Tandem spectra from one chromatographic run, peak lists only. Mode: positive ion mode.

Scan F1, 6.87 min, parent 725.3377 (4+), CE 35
120.080 ... 55
178.292 ... 9
247.110 ... 100
248.114 ... 10
294.168 ... 6
322.158 ... 7
334.142 ... 18
422.195 ... 6
457.713 ... 13
458.214 ... 7
697.336 ... 6
703.815 ... 10
806.714 ... 14
807.378 ... 8
846.407 ... 6
847.400 ... 6
855.731 ... 11
856.071 ... 14
856.398 ... 9
878.745 ... 7
879.074 ... 16
884.745 ... 22
885.078 ... 14
885.412 ... 24
885.751 ... 11
1058.989 ... 6
1059.498 ... 10
1413.751 ... 6

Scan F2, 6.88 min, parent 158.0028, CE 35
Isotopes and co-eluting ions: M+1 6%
41.038 ... 3
43.018 ... 5
56.965 ... 6
60.986 ... 20
63.002 ... 4
70.065 ... 4
75.935 ... 9
78.997 ... 100
80.945 ... 4
93.946 ... 4
95.085 ... 4
97.007 ... 90
106.992 ... 49
116.966 ... 4
125.002 ... 19

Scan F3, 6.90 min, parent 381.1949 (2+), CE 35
70.065 ... 66
72.080 ... 34
72.083 ... 4
86.096 ... 17
87.055 ... 11
88.039 ... 5
120.080 ... 92
121.084 ... 8
127.086 ... 8
141.102 ... 5
155.081 ... 22
166.086 ... 29
178.288 ... 5
183.113 ... 8
189.102 ... 5
201.123 ... 100
202.127 ... 6
217.097 ... 6
229.118 ... 42
241.129 ... 5
269.124 ... 31
270.108 ... 14
274.118 ... 6
328.187 ... 15
371.172 ... 11
417.177 ... 8
434.204 ... 13
533.271 ... 4

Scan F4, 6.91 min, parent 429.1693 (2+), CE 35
84.044 ... 4
88.039 ... 4
102.055 ... 3
120.080 ... 100
121.084 ... 6
166.086 ... 41
177.102 ... 4
178.289 ... 24
185.055 ... 3
230.077 ... 3

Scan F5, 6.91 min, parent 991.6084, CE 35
110.071 ... 5
110.162 ... 3
120.080 ... 11
201.105 ... 3
229.100 ... 4
294.167 ... 3
302.149 ... 3
322.156 ... 3
422.196 ... 3
457.714 ... 5
531.248 ... 2
563.293 ... 2
641.980 ... 2
662.295 ... 3
662.797 ... 3
763.370 ... 3
856.803 ... 4
857.203 ... 4
914.418 ... 3
985.458 ... 5
985.708 ... 5
985.957 ... 4
986.210 ... 2
991.606 ... 100

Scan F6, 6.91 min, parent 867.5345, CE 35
110.071 ... 13
120.080 ... 43
149.601 ... 16
149.611 ... 25
149.621 ... 20
149.631 ... 12
422.196 ... 11
457.714 ... 12
662.295 ... 10
663.811 ... 13
664.062 ... 12
664.311 ... 19
749.104 ... 10
749.351 ... 12
749.607 ... 12
758.022 ... 10
807.046 ... 12
856.806 ... 15
857.003 ... 36
857.202 ... 19
857.404 ... 20
857.604 ... 10
865.405 ... 18
865.529 ... 14
867.531 ... 100

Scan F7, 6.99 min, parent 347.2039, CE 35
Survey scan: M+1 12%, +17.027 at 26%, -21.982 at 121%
81.072 ... 10
84.080 ... 11
97.064 ... 10
119.005 ... 10
123.116 ... 13
189.038 ... 10
229.786 ... 9
339.056 ... 9
347.203 ... 100

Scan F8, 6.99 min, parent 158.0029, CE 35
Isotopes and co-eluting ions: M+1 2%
43.018 ... 3
56.965 ... 4
60.986 ... 8
70.065 ... 3
74.937 ... 3
75.935 ... 9
78.997 ... 42
97.007 ... 100
106.992 ... 22
120.023 ... 8
125.002 ... 27

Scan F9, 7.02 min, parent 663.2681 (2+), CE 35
106.050 ... 5
120.080 ... 100
121.084 ... 5
240.134 ... 5
253.118 ... 18
382.173 ... 4
497.199 ... 5
611.243 ... 4
740.285 ... 10
869.327 ... 3
926.349 ... 6
1073.419 ... 4

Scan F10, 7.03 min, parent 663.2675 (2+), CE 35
106.050 ... 7
120.080 ... 100
121.084 ... 18
178.289 ... 7
240.134 ... 3
253.118 ... 17
254.121 ... 5
382.172 ... 3
497.199 ... 5
740.285 ... 6
741.288 ... 6
927.352 ... 6
1074.420 ... 4

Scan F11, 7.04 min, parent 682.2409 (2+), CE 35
120.080 ... 25
325.097 ... 3
389.619 ... 2
390.629 ... 2
434.144 ... 2
437.145 ... 2
440.142 ... 2
454.140 ... 1
474.139 ... 1
482.651 ... 5
483.152 ... 3
491.657 ... 2
533.675 ... 2
542.187 ... 5
542.687 ... 2
556.186 ... 3
556.683 ... 2
565.189 ... 2
615.721 ... 5
616.221 ... 3
629.718 ... 3
630.217 ... 3
638.724 ... 3
639.226 ... 2
649.187 ... 2
673.235 ... 3
673.732 ... 4
682.240 ... 100

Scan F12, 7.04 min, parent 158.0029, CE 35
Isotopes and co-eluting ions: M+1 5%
41.038 ... 3
43.018 ... 4
56.965 ... 4
60.986 ... 20
70.065 ... 5
74.937 ... 5
75.935 ... 11
78.997 ... 100
80.945 ... 5
93.946 ... 5
95.085 ... 6
97.007 ... 84
102.013 ... 3
106.992 ... 45
116.962 ... 4
125.002 ... 22

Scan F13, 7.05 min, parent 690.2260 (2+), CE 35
120.080 ... 100
121.084 ... 9
178.283 ... 6
178.293 ... 7
253.117 ... 8
453.118 ... 3
550.173 ... 6
564.170 ... 4
623.707 ... 5
624.209 ... 4
637.703 ... 7
638.205 ... 4
665.160 ... 6
681.219 ... 6
681.717 ... 5
690.225 ... 30
794.201 ... 4
979.255 ... 5
980.264 ... 6
1126.326 ... 6
1127.329 ... 6

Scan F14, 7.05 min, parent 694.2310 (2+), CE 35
120.080 ... 100
149.587 ... 5
149.596 ... 11
149.606 ... 18
149.616 ... 23
149.626 ... 15
149.634 ... 5
149.654 ... 5
178.288 ... 7
235.108 ... 7
240.134 ... 9
347.083 ... 5
347.138 ... 8
637.146 ... 8
641.201 ... 6
655.157 ... 5
658.207 ... 17
658.707 ... 16
659.200 ... 7
666.716 ... 6
667.214 ... 32
667.715 ... 38
668.208 ... 8
676.219 ... 41
676.719 ... 26
685.220 ... 8
685.720 ... 8
694.224 ... 25

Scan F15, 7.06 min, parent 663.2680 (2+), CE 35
106.050 ... 7
106.193 ... 6
120.080 ... 100
121.084 ... 22
129.326 ... 6
141.262 ... 6
141.961 ... 7
147.230 ... 7
159.632 ... 6
165.114 ... 8
172.782 ... 7
178.286 ... 90
178.295 ... 18
180.212 ... 7
186.067 ... 7
216.100 ... 8
234.547 ... 9
253.118 ... 18
270.958 ... 10
305.400 ... 8
320.365 ... 9
375.434 ... 10
556.586 ... 9
695.061 ... 10
870.308 ... 9
907.970 ... 10
1146.763 ... 9
1247.028 ... 12

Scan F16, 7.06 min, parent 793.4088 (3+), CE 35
183.149 ... 16
211.144 ... 9
213.087 ... 36
284.124 ... 17
339.202 ... 15
514.177 ... 32
622.351 ... 8
622.685 ... 10
646.363 ... 6
716.723 ... 38
717.057 ... 64
717.391 ... 27
755.410 ... 8
755.913 ... 7
763.925 ... 55
764.426 ... 45
764.928 ... 15
793.407 ... 21
819.443 ... 7
827.955 ... 9
828.455 ... 12
924.509 ... 8
925.009 ... 10
933.021 ... 83
933.523 ... 100
934.025 ... 39
968.540 ... 7
969.041 ... 8

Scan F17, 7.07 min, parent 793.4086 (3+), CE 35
169.133 ... 6
178.288 ... 8
183.149 ... 16
211.143 ... 12
213.086 ... 35
284.124 ... 13
339.201 ... 13
514.176 ... 22
515.179 ... 14
622.685 ... 8
623.020 ... 10
646.363 ... 6
717.057 ... 56
717.391 ... 28
717.726 ... 18
763.924 ... 21
764.425 ... 40
764.927 ... 27
765.430 ... 10
828.456 ... 10
925.009 ... 10
925.517 ... 7
933.021 ... 19
933.523 ... 100
934.025 ... 66
934.525 ... 23
969.042 ... 12
969.545 ... 6

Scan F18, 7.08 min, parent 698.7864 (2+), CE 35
120.081 ... 100
121.084 ... 5
159.076 ... 6
177.087 ... 62
207.112 ... 8
230.077 ... 5
235.108 ... 12
240.134 ... 11
268.129 ... 6
306.145 ... 4
324.155 ... 13
337.150 ... 6
382.172 ... 10
497.198 ... 14
594.216 ... 4
610.745 ... 5
611.243 ... 9
645.753 ... 4
654.262 ... 4
723.259 ... 5
740.283 ... 23
741.285 ... 6
852.300 ... 4
869.324 ... 7
909.322 ... 7
926.345 ... 9
1073.413 ... 10
1074.415 ... 5

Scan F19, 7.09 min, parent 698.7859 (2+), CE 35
120.081 ... 100
121.084 ... 17
159.076 ... 7
177.087 ... 65
178.090 ... 8
178.289 ... 3
207.113 ... 7
230.077 ... 5
235.108 ... 10
240.134 ... 10
268.129 ... 4
324.155 ... 10
325.158 ... 4
337.151 ... 5
382.172 ... 8
497.199 ... 11
498.202 ... 6
611.245 ... 9
612.244 ... 4
646.253 ... 4
740.284 ... 12
741.286 ... 14
742.287 ... 4
870.327 ... 5
910.326 ... 4
926.346 ... 4
927.350 ... 7
1074.418 ... 8

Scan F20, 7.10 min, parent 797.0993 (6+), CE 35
129.102 ... 8
149.603 ... 11
149.613 ... 16
149.624 ... 11
149.633 ... 6
153.102 ... 7
201.105 ... 8
215.138 ... 13
229.100 ... 8
243.133 ... 32
298.122 ... 10
314.171 ... 37
316.132 ... 13
399.259 ... 12
427.254 ... 20
725.723 ... 6
797.099 ... 72
870.266 ... 20
870.466 ... 76
870.667 ... 100
870.867 ... 92
871.068 ... 80
871.269 ... 26
871.467 ... 7
907.691 ... 6
980.779 ... 16
981.030 ... 11
981.280 ... 15

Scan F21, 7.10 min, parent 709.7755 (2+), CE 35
120.081 ... 100
121.084 ... 6
177.087 ... 46
207.113 ... 6
235.108 ... 9
324.155 ... 10
346.137 ... 6
519.180 ... 8
550.227 ... 8
571.212 ... 5
665.253 ... 10
665.753 ... 7
700.771 ... 10
701.268 ... 11
709.771 ... 67
734.271 ... 7
762.263 ... 6
863.312 ... 7
891.307 ... 7
948.328 ... 14
949.330 ... 6
1067.402 ... 14
1068.404 ... 6
1095.397 ... 19
1096.399 ... 7
1214.469 ... 6
1242.466 ... 8
1243.467 ... 6

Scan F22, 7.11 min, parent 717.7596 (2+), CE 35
120.080 ... 13
177.086 ... 2
178.284 ... 2
178.294 ... 1
240.134 ... 1
325.098 ... 1
375.621 ... 1
434.144 ... 2
437.145 ... 2
440.142 ... 1
469.663 ... 3
470.164 ... 1
482.651 ... 2
483.151 ... 1
527.176 ... 1
542.187 ... 2
615.720 ... 2
616.221 ... 2
629.719 ... 1
649.188 ... 2
673.235 ... 2
673.730 ... 2
682.240 ... 4
682.741 ... 4
708.753 ... 2
709.249 ... 3
709.746 ... 1
717.759 ... 100

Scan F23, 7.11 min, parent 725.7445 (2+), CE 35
120.080 ... 100
121.084 ... 7
177.086 ... 14
235.107 ... 5
240.134 ... 4
324.155 ... 4
339.074 ... 4
453.118 ... 5
550.173 ... 6
550.675 ... 4
623.708 ... 7
637.204 ... 4
637.705 ... 7
646.218 ... 7
665.160 ... 8
681.228 ... 6
681.729 ... 5
688.241 ... 6
688.739 ... 4
694.739 ... 5
703.245 ... 10
703.747 ... 9
716.739 ... 10
717.237 ... 9
725.745 ... 62
980.264 ... 5
1126.328 ... 6
1127.330 ... 5

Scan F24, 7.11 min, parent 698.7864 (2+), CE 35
120.080 ... 100
121.084 ... 22
149.594 ... 6
149.603 ... 11
149.613 ... 17
149.623 ... 12
149.633 ... 7
159.076 ... 6
177.087 ... 69
178.090 ... 12
178.286 ... 5
207.113 ... 6
235.108 ... 10
240.134 ... 9
324.156 ... 11
325.159 ... 7
337.151 ... 4
382.173 ... 6
497.200 ... 9
498.204 ... 6
611.752 ... 7
646.756 ... 5
740.286 ... 10
741.289 ... 12
742.293 ... 12
743.286 ... 5
928.355 ... 6
1075.426 ... 8

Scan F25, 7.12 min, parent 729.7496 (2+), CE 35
120.080 ... 100
121.084 ... 7
177.087 ... 6
178.284 ... 11
178.296 ... 7
217.097 ... 7
240.134 ... 11
337.151 ... 6
655.156 ... 7
658.208 ... 9
667.214 ... 30
667.716 ... 19
676.219 ... 27
676.719 ... 23
685.220 ... 10
688.736 ... 7
689.235 ... 10
693.728 ... 26
694.226 ... 14
702.235 ... 7
702.733 ... 35
703.233 ... 26
711.738 ... 35
712.237 ... 21
720.247 ... 7
720.739 ... 9
721.242 ... 8
729.745 ... 39

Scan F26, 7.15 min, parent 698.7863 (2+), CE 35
120.081 ... 100
121.084 ... 7
159.076 ... 8
177.087 ... 74
185.056 ... 4
207.113 ... 9
231.061 ... 4
235.108 ... 14
240.134 ... 13
244.093 ... 5
268.129 ... 6
306.145 ... 4
324.155 ... 15
337.150 ... 6
345.104 ... 5
382.173 ... 5
497.198 ... 9
498.184 ... 6
611.240 ... 4
612.226 ... 5
723.257 ... 5
740.283 ... 5
741.268 ... 18
742.271 ... 5
870.310 ... 6
927.333 ... 7
1074.400 ... 8
1075.403 ... 4

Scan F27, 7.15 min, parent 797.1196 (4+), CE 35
110.071 ... 20
133.060 ... 64
136.075 ... 46
149.606 ... 7
149.616 ... 9
296.124 ... 11
322.114 ... 7
340.125 ... 12
409.146 ... 7
427.157 ... 11
792.865 ... 16
793.115 ... 15
793.365 ... 18
930.768 ... 10
958.447 ... 17
958.779 ... 12
964.116 ... 33
964.451 ... 57
964.785 ... 39
965.119 ... 17
1012.800 ... 11
1013.131 ... 15
1013.467 ... 7
1018.472 ... 58
1018.805 ... 100
1019.139 ... 87
1019.473 ... 53
1019.811 ... 9

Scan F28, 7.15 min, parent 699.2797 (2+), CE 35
120.081 ... 100
121.084 ... 6
159.076 ... 7
177.087 ... 79
185.056 ... 5
207.113 ... 7
235.108 ... 13
240.135 ... 13
244.093 ... 4
268.130 ... 7
306.146 ... 5
324.156 ... 15
337.151 ... 6
345.105 ... 4
382.174 ... 4
497.200 ... 5
498.186 ... 5
611.243 ... 5
612.229 ... 5
723.261 ... 5
741.272 ... 18
742.274 ... 4
852.304 ... 4
870.314 ... 7
909.326 ... 4
927.339 ... 8
928.340 ... 4
1074.408 ... 9

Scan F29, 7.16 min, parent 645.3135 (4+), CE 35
110.071 ... 11
340.125 ... 11
427.157 ... 14
474.242 ... 10
485.235 ... 26
485.737 ... 10
522.230 ... 11
561.274 ... 15
618.807 ... 24
619.309 ... 10
641.060 ... 11
641.301 ... 10
648.305 ... 11
675.349 ... 35
675.850 ... 25
739.871 ... 90
740.372 ... 71
740.874 ... 16
795.374 ... 10
805.391 ... 100
805.893 ... 90
806.394 ... 25
838.368 ... 11
856.378 ... 37
857.380 ... 14
861.933 ... 10
862.435 ... 10
969.463 ... 24

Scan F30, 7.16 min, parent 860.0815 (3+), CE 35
110.071 ... 18
175.119 ... 3
225.098 ... 6
304.104 ... 4
322.114 ... 5
340.125 ... 6
409.146 ... 4
427.157 ... 5
787.060 ... 3
792.727 ... 3
793.062 ... 4
795.373 ... 5
854.078 ... 3
854.410 ... 5
854.744 ... 4
860.081 ... 100
969.475 ... 5
969.978 ... 5
1020.001 ... 11
1020.501 ... 12
1021.004 ... 6
1076.543 ... 8
1077.045 ... 9
1077.544 ... 3
1111.552 ... 3
1120.059 ... 14
1120.560 ... 18
1121.060 ... 7

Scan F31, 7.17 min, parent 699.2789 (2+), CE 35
120.080 ... 100
121.084 ... 18
131.081 ... 5
159.076 ... 5
177.086 ... 83
178.090 ... 13
178.285 ... 4
185.055 ... 7
207.112 ... 7
231.061 ... 5
235.107 ... 11
240.134 ... 12
241.137 ... 6
268.129 ... 5
306.143 ... 5
324.154 ... 8
325.157 ... 4
337.150 ... 7
498.181 ... 5
611.739 ... 5
612.226 ... 6
646.248 ... 5
723.257 ... 5
741.266 ... 13
742.271 ... 15
870.308 ... 4
928.337 ... 5
1075.396 ... 7

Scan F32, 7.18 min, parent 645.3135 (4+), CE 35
120.080 ... 26
149.594 ... 20
149.603 ... 35
149.613 ... 47
149.623 ... 37
149.633 ... 18
178.288 ... 16
261.090 ... 16
403.204 ... 17
427.156 ... 18
485.234 ... 17
550.171 ... 15
618.807 ... 17
619.303 ... 18
675.347 ... 37
675.849 ... 19
739.869 ... 96
740.371 ... 77
740.872 ... 39
741.371 ... 21
805.390 ... 100
805.890 ... 95
806.391 ... 60
806.894 ... 28
838.365 ... 15
856.377 ... 33
857.376 ... 20
969.463 ... 27

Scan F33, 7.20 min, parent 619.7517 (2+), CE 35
120.080 ... 100
121.084 ... 6
166.086 ... 54
167.089 ... 4
177.102 ... 7
240.134 ... 7
313.154 ... 7
337.150 ... 3
382.171 ... 4
497.198 ... 6
611.241 ... 4
740.283 ... 10
909.321 ... 3
926.345 ... 5

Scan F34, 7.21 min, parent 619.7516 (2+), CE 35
120.080 ... 100
121.084 ... 19
166.086 ... 50
167.089 ... 10
177.102 ... 6
230.077 ... 3
240.134 ... 5
313.154 ... 4
382.171 ... 3
497.198 ... 4
740.283 ... 6
741.285 ... 9
927.348 ... 4

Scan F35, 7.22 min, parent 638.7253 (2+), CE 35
120.080 ... 23
166.086 ... 2
311.100 ... 3
323.102 ... 1
325.098 ... 4
375.621 ... 3
389.619 ... 2
390.629 ... 2
431.630 ... 2
437.145 ... 2
440.143 ... 2
448.142 ... 1
454.140 ... 3
482.651 ... 5
483.150 ... 3
491.656 ... 5
492.157 ... 2
505.163 ... 1
542.188 ... 3
542.687 ... 2
556.185 ... 2
556.681 ... 3
565.190 ... 12
565.692 ... 6
629.719 ... 1
630.214 ... 2
638.724 ... 100
649.188 ... 2

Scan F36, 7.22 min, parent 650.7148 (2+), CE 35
120.081 ... 100
121.084 ... 5
149.614 ... 3
166.086 ... 24
554.179 ... 4
627.714 ... 3
632.706 ... 3
637.149 ... 4
641.711 ... 6
642.211 ... 5
650.714 ... 14
655.159 ... 4
1117.332 ... 3

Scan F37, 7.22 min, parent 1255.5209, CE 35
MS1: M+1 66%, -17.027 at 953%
120.080 ... 21
230.077 ... 15
240.134 ... 20
244.093 ... 9
268.129 ... 9
327.093 ... 7
337.150 ... 14
344.120 ... 7
373.135 ... 8
382.172 ... 15
479.188 ... 9
480.172 ... 6
497.199 ... 33
566.220 ... 6
594.215 ... 10
611.242 ... 20
722.273 ... 10
723.258 ... 10
740.284 ... 100
741.280 ... 6
851.314 ... 7
852.299 ... 15
869.326 ... 43
908.336 ... 7
909.321 ... 15
926.347 ... 46
1045.421 ... 11
1073.415 ... 34

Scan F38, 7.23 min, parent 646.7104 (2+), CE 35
104.062 ... 9
105.070 ... 5
120.081 ... 100
121.084 ... 7
122.096 ... 4
131.049 ... 13
166.086 ... 22
177.102 ... 7
240.134 ... 5
252.138 ... 8
285.064 ... 6
333.084 ... 5
337.150 ... 4
339.075 ... 7
381.013 ... 4
435.107 ... 4
453.117 ... 7
490.636 ... 6
550.173 ... 45
550.675 ... 25
551.177 ... 7
564.170 ... 4
624.210 ... 5
624.713 ... 5
646.710 ... 62
665.161 ... 13
794.198 ... 4
980.267 ... 7

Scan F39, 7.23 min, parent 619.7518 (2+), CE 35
86.331 ... 4
93.930 ... 4
95.414 ... 5
97.970 ... 5
98.523 ... 5
103.670 ... 6
108.690 ... 6
110.382 ... 5
111.643 ... 5
120.080 ... 100
121.084 ... 30
121.088 ... 7
121.892 ... 6
127.861 ... 7
134.516 ... 5
157.065 ... 8
166.086 ... 51
167.089 ... 14
178.286 ... 17
187.357 ... 9
201.866 ... 8
355.812 ... 8
455.014 ... 10
501.996 ... 9
572.401 ... 10
698.488 ... 10
782.422 ... 10
929.421 ... 9

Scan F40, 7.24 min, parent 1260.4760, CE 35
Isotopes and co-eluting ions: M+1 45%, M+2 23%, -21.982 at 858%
227.064 ... 5
245.089 ... 6
266.074 ... 6
367.122 ... 11
374.131 ... 6
376.158 ... 7
392.157 ... 5
395.117 ... 7
413.127 ... 5
421.179 ... 5
447.196 ... 41
453.122 ... 9
470.148 ... 29
519.180 ... 29
521.199 ... 7
571.211 ... 6
600.191 ... 6
617.217 ... 26
633.223 ... 8
734.271 ... 24
747.257 ... 6
762.264 ... 9
764.284 ... 42
863.312 ... 13
891.306 ... 8
966.339 ... 10
1113.406 ... 14
1260.476 ... 100

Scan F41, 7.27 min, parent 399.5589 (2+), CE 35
89.059 ... 45
92.049 ... 23
93.057 ... 28
103.075 ... 27
106.052 ... 35
107.060 ... 23
108.044 ... 23
117.054 ... 23
119.060 ... 16
131.070 ... 11
140.016 ... 26
156.011 ... 34
178.290 ... 16
181.006 ... 12
206.985 ... 12
213.984 ... 16
231.994 ... 19
254.059 ... 62
273.032 ... 97
273.534 ... 21
282.038 ... 100
282.538 ... 21
310.016 ... 36
328.027 ... 47
329.984 ... 15
370.986 ... 35
383.263 ... 62
545.057 ... 19

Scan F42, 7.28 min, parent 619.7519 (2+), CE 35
120.080 ... 100
121.084 ... 6
166.086 ... 55
167.089 ... 5
177.102 ... 6
240.134 ... 7
244.093 ... 4
313.155 ... 6
332.128 ... 4
430.096 ... 3
497.200 ... 4
740.286 ... 6
741.277 ... 6
927.341 ... 4

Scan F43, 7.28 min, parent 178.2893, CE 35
43.018 ... 70
45.033 ... 44
55.934 ... 100
56.965 ... 27
63.942 ... 36
68.942 ... 61
73.028 ... 68
81.069 ... 30
91.054 ... 97
107.072 ... 42

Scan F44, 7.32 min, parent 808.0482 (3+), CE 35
110.071 ... 78
133.061 ... 87
230.077 ... 48
247.104 ... 85
322.114 ... 34
340.125 ... 46
409.147 ... 38
427.157 ... 53
802.377 ... 66
802.710 ... 49
806.412 ... 61
892.435 ... 50
892.937 ... 46
965.969 ... 83
966.471 ... 98
966.972 ... 37
1009.485 ... 55
1009.987 ... 69
1044.497 ... 38
1053.001 ... 41
1053.503 ... 51
1080.016 ... 45
1088.519 ... 69
1089.021 ... 100
1089.521 ... 44
1145.542 ... 49
1146.041 ... 93
1146.540 ... 55

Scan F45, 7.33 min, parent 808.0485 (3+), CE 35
110.071 ... 67
133.061 ... 77
230.077 ... 39
247.104 ... 80
322.114 ... 28
340.125 ... 44
427.157 ... 45
802.378 ... 41
802.710 ... 59
803.043 ... 50
892.936 ... 46
893.436 ... 35
966.470 ... 100
966.972 ... 62
967.470 ... 30
1009.986 ... 60
1010.487 ... 55
1044.497 ... 36
1053.503 ... 44
1054.004 ... 38
1080.015 ... 41
1080.515 ... 39
1089.021 ... 91
1089.521 ... 81
1090.023 ... 42
1146.041 ... 66
1146.540 ... 77
1147.040 ... 53

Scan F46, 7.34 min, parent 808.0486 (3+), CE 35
110.071 ... 61
133.060 ... 67
230.077 ... 25
247.103 ... 62
322.113 ... 26
340.124 ... 32
427.157 ... 27
802.712 ... 66
803.041 ... 45
803.375 ... 25
864.023 ... 24
893.436 ... 41
893.934 ... 25
898.223 ... 27
916.084 ... 25
966.472 ... 27
966.971 ... 100
967.467 ... 51
1010.486 ... 54
1010.988 ... 47
1044.998 ... 44
1054.004 ... 51
1080.516 ... 30
1089.520 ... 82
1090.021 ... 30
1146.543 ... 61
1147.037 ... 45
1147.536 ... 42

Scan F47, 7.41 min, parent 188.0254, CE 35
43.018 ... 100
56.935 ... 71
56.965 ... 90
62.041 ... 82
132.044 ... 66

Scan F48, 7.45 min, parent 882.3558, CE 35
136.075 ... 33
178.287 ... 23
626.835 ... 21
671.367 ... 22
682.364 ... 26
682.865 ... 21
738.905 ... 31
739.407 ... 25
747.410 ... 21
759.408 ... 19
759.742 ... 20
802.088 ... 43
802.422 ... 48
802.757 ... 48
861.875 ... 36
861.958 ... 27
862.040 ... 38
862.125 ... 33
862.293 ... 27
879.961 ... 19
882.358 ... 100

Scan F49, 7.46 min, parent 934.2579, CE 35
136.075 ... 34
178.287 ... 100
787.167 ... 26
802.086 ... 26
802.420 ... 43
929.017 ... 37
929.556 ... 30
930.731 ... 34
931.571 ... 31
932.138 ... 65
932.258 ... 26
932.609 ... 31
934.260 ... 27

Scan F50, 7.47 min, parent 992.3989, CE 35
136.075 ... 19
178.286 ... 35
919.976 ... 19
940.039 ... 19
940.221 ... 19
940.314 ... 29
987.762 ... 18
989.008 ... 24
989.581 ... 32
989.775 ... 45
989.959 ... 16
990.210 ... 26
992.397 ... 100

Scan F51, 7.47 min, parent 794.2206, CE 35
136.075 ... 66
178.288 ... 98
626.835 ... 38
671.034 ... 53
671.367 ... 100
682.362 ... 62
708.045 ... 48
713.720 ... 62
714.053 ... 74
714.389 ... 44
738.904 ... 47
749.842 ... 46
759.073 ... 38
759.407 ... 45
791.769 ... 42
791.921 ... 42
792.065 ... 41
792.197 ... 55
792.362 ... 46

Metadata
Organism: Homo sapiens
Instrument: Thermo Orbitrap Fusion Lumos Tribrid
Study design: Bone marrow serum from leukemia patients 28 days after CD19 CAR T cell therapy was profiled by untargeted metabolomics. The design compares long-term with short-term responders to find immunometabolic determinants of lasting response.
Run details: clinical group: leukemia, long-term responder to CD19 CAR T therapy; treatment: CD19 CAR T cell therapy; method: reversed-phase positive; time: day 28 after CAR T infusion; material: bone marrow serum
Project: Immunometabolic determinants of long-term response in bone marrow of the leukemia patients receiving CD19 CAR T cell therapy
